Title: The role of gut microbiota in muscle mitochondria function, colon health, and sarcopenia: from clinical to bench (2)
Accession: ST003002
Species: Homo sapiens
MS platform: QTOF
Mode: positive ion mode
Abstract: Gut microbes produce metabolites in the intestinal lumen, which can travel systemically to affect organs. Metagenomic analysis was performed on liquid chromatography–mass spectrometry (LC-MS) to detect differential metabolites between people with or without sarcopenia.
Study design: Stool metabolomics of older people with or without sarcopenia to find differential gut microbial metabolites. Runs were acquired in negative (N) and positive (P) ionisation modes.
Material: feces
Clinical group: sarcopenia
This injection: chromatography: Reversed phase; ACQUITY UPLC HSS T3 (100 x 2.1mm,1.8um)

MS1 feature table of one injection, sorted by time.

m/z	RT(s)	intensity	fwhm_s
279.121	195	8.4e2	4
245.233	195	7.2e2	3
113.060	195	6.0e2	41
257.136	195	3.9e2	2
570.152	195	3.1e2	2
253.143	196	5.6e2	21
239.127	196	5.2e2	47
191.107	196	5.2e2	23
268.154	196	4.4e2	2
284.111	196	4.2e2	2
149.096	196	3.8e2	12
179.107	196	3.5e2	5
283.154	196	3.0e2	4
155.070	196	2.9e2	11
191.022	196	2.6e2	4
174.964	196	2.5e2	3
165.091	196	9.4e2	24
211.133	196	9.2e2	15
251.126	196	7.0e2	13
193.122	196	5.2e2	5
241.144	196	3.6e2	3
142.976	197	1.2e3	124
282.191	197	6.1e2	3
258.206	197	3.3e2	2
293.100	198	9.9e2	3
107.967	198	3.5e2	10
136.923	198	4.1e2	4
273.137	199	3.8e2	3
537.229	200	9.3e2	3
472.274	200	5.7e2	2
265.143	200	5.5e2	5
499.273	200	5.4e2	2
477.230	200	5.1e2	2
137.060	201	7.9e2	3
320.088	201	5.7e2	2
188.128	202	7.8e2	3
170.117	202	7.6e2	3
179.071	202	7.1e2	2
86.061	202	5.5e2	4
156.102	202	5.1e2	2
